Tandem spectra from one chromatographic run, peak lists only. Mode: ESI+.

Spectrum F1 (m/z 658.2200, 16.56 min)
163.0603/6.13%; 237.0794/100.00%; 238.0798/30.22%; 239.0759/40.80%; 281.0523/1.14%; 283.0470/1.29%; 311.0981/5.63%; 312.0993/2.14%; 313.0949/3.54%

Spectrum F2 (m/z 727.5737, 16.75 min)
184.0049/100.00%; 184.8725/1.12%; 667.5178/1.04%; 668.3785/2.59%; 709.4858/16.11%

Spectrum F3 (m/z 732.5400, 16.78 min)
183.9623/100.00%; 184.9638/27.29%; 185.9628/10.05%

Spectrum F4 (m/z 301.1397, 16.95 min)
123.0784/1.71%; 135.0765/1.77%; 136.8795/1.52%; 160.9918/1.58%; 173.0847/1.64%; 189.2099/2.49%; 195.1327/1.64%; 213.0798/1.67%; 240.1553/82.29%; 241.0933/4.13%; 242.0750/1.45%; 245.0648/3.20%; 259.2080/3.11%; 265.0678/5.01%; 269.1553/1.41%; 283.1128/13.70%; 284.2084/8.99%; 301.1388/100.00%

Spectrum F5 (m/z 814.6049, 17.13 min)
146.9817/39.06%; 149.1440/1.85%; 179.0201/1.62%; 184.0732/29.37%; 366.9424/1.72%; 372.1084/1.65%; 374.8891/1.69%; 380.4363/1.79%; 427.2163/2.35%; 513.2360/4.66%; 550.3241/1.87%; 609.4871/19.43%; 631.4694/100.00%; 637.2657/1.74%; 647.4241/1.77%; 755.4606/16.81%; 786.9545/1.88%; 796.5746/2.87%

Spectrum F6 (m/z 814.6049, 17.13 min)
603.5543/1.15%; 629.4977/3.31%; 631.4619/13.11%; 632.4179/2.76%; 755.3379/93.85%; 756.4161/100.00%; 782.3798/10.67%; 796.6271/2.09%; 797.6343/1.76%

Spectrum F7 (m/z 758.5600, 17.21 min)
183.9679/100.00%; 184.9666/30.30%; 185.9719/11.34%; 495.2914/1.02%; 503.1315/1.17%

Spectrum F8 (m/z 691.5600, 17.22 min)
184.0129/100.00%; 185.0047/31.08%; 186.0050/14.73%; 567.4649/1.11%; 571.5712/2.07%; 592.5337/1.32%; 593.4955/9.25%; 672.4711/1.80%; 673.5015/17.02%; 674.5371/1.28%

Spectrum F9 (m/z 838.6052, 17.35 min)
184.0636/1.47%; 476.2401/1.69%; 524.3660/1.74%; 643.5563/1.22%; 645.6310/2.50%; 653.6339/13.20%; 655.4423/2.07%; 687.0093/1.39%; 709.9014/1.90%; 753.4836/2.33%; 765.0630/1.20%; 778.5466/10.96%; 779.5724/7.50%; 780.5303/100.00%; 791.5837/2.66%; 802.5346/2.03%; 804.5965/2.59%; 806.6073/8.85%

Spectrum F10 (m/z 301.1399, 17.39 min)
99.0019/1.99%; 173.0434/3.70%; 177.1716/1.78%; 182.9652/3.66%; 185.2359/1.90%; 187.0537/3.48%; 189.2224/2.75%; 205.1920/1.94%; 240.2110/93.37%; 241.1138/1.24%; 245.0893/2.95%; 255.2100/5.42%; 259.1514/4.95%; 260.1740/2.33%; 269.3243/1.74%; 283.2473/7.84%; 284.3489/3.18%; 301.1390/100.00%

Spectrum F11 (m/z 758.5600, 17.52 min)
183.9712/100.00%; 184.9899/27.08%; 186.0583/10.30%; 501.3728/1.06%

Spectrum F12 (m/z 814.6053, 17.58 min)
124.9998/6.90%; 184.0732/100.00%; 261.9187/5.79%; 437.2606/4.93%; 502.2477/5.89%; 502.3300/61.57%; 503.3338/25.42%; 504.3440/8.66%; 505.3515/6.22%; 524.3136/11.60%; 525.3099/5.50%; 527.3231/5.76%; 562.0812/5.62%; 585.9514/5.31%; 595.8679/4.87%; 623.4851/5.18%; 796.5633/6.37%; 805.5251/5.19%

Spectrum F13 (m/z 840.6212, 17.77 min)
183.9609/12.85%; 500.3674/3.90%; 502.3182/8.39%; 544.2650/3.56%; 556.3060/6.45%; 560.2538/15.08%; 657.4432/16.65%; 685.4854/3.45%; 742.7832/3.69%; 780.7397/46.04%; 781.4839/100.00%; 782.5220/27.12%; 793.4932/9.28%; 804.5397/39.50%; 805.6263/4.21%; 808.6250/40.82%; 822.6635/19.13%; 823.5555/8.39%

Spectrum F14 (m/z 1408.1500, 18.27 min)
367.1487/2.04%; 685.4840/2.73%; 686.5349/3.35%; 687.4760/1.07%; 703.5395/92.92%; 704.5259/100.00%; 705.5010/21.39%; 717.5225/4.05%; 718.5217/3.94%; 807.6633/1.53%; 886.5640/58.59%; 887.5607/77.49%; 888.5449/18.26%; 1389.2067/1.00%

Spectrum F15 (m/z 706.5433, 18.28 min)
184.0502/100.00%; 185.0225/22.28%; 185.9996/12.19%; 187.0951/1.79%; 689.5710/3.18%

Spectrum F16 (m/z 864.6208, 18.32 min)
504.4841/2.04%; 520.4782/3.93%; 521.4714/9.31%; 522.4348/11.11%; 539.3730/1.65%; 540.4397/3.66%; 703.6014/3.70%; 804.8497/3.50%; 806.4567/100.00%; 832.5380/5.45%; 846.4959/40.45%

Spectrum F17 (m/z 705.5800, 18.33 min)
124.9997/3.88%; 184.0731/100.00%; 185.0767/26.54%; 186.0775/10.70%

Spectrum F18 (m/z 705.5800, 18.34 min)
184.0497/100.00%; 185.0169/30.98%; 186.0160/11.39%; 686.6318/3.94%; 687.5895/13.65%

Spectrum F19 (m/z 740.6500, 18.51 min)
183.9690/100.00%; 185.0063/28.98%; 186.0159/9.47%; 520.5558/1.16%; 599.5276/3.59%; 681.4691/1.15%; 710.7054/12.00%; 711.5139/2.87%; 721.7828/1.99%; 722.5936/16.20%

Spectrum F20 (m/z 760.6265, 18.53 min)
146.9818/10.73%; 184.0733/14.45%; 185.0770/3.46%; 186.0779/1.26%; 537.5709/3.01%; 555.5809/2.34%; 577.5624/100.00%; 701.5557/41.19%; 760.6298/2.60%

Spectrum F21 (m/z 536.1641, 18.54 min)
147.0656/15.27%; 149.0449/46.12%; 167.0555/4.90%; 207.0322/1.89%; 221.0845/12.68%; 223.0638/10.57%; 225.0431/3.46%; 239.0952/3.78%; 281.0513/100.00%; 297.0821/1.35%; 299.0618/62.11%; 326.9661/12.78%; 341.0177/14.70%; 344.9767/13.81%; 355.0696/2.62%; 359.0290/9.44%; 415.0371/51.76%; 503.1074/2.76%

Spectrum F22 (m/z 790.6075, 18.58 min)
183.9848/21.34%; 524.2832/1.16%; 526.3085/1.33%; 649.4564/4.83%; 661.6815/1.71%; 730.2828/3.20%; 731.4616/10.93%; 732.4067/100.00%; 733.0444/2.91%; 773.2786/2.22%

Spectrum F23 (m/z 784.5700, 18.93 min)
183.9817/100.00%; 185.0552/24.50%; 186.0421/11.83%; 496.7699/2.26%; 522.3307/1.78%; 528.3754/2.45%; 587.6589/2.42%; 600.7495/3.66%; 601.5748/2.86%; 661.4698/1.12%; 724.6014/11.72%; 725.5602/22.11%

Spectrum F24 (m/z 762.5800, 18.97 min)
124.9997/3.24%; 127.0036/1.33%; 184.0733/100.00%; 185.0769/45.14%; 186.0777/45.56%; 187.0814/9.99%; 188.0821/1.65%; 762.5787/1.25%

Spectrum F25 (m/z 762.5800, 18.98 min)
184.0309/100.00%; 185.0027/51.37%; 186.0154/60.99%; 187.0424/13.76%; 188.1380/3.04%; 498.3984/1.45%; 505.4557/1.07%

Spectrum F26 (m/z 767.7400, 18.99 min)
183.9705/100.00%; 185.0733/47.46%; 423.3162/5.66%; 490.2496/21.66%; 502.2763/9.23%; 503.4868/3.21%; 504.4346/6.43%; 530.2616/3.31%; 579.7709/3.59%; 582.5920/2.92%; 584.5531/5.11%; 624.3412/4.03%; 626.5198/36.13%; 639.5120/7.35%; 707.6714/12.82%; 708.4286/4.96%; 750.5447/5.43%; 758.6701/2.75%

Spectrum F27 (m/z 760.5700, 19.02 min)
183.9948/100.00%; 185.0071/30.30%; 186.0272/10.49%; 497.3739/1.24%; 498.3076/1.02%

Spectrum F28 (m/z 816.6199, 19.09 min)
184.0971/5.21%; 502.2932/2.02%; 503.4373/3.03%; 504.3148/6.57%; 505.3707/4.86%; 526.3132/3.04%; 529.3099/1.88%; 558.2659/1.59%; 601.6012/3.55%; 627.5475/1.68%; 664.5300/1.76%; 674.7301/6.49%; 675.5646/16.81%; 756.7936/1.29%; 757.5358/15.55%; 758.6258/100.00%; 780.6737/2.14%; 799.6346/1.77%

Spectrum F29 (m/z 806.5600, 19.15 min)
146.9818/52.98%; 184.0733/14.10%; 465.2377/3.09%; 467.2538/1.04%; 601.5193/29.25%; 623.5010/100.00%; 747.4932/63.38%; 806.5667/39.67%

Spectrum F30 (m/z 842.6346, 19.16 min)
184.1030/6.99%; 503.4698/1.29%; 659.5458/12.61%; 701.1617/2.84%; 782.5483/8.63%; 783.4926/56.40%; 784.5880/100.00%; 785.4131/2.09%; 806.6495/1.81%; 809.0652/1.36%; 810.7708/1.90%; 822.2418/1.19%; 824.5231/1.25%; 842.6272/2.49%

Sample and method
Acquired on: LTQ Velos ETD
Method: LC-MS/MS lipidomics positive mode
Run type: pooled QC
Study: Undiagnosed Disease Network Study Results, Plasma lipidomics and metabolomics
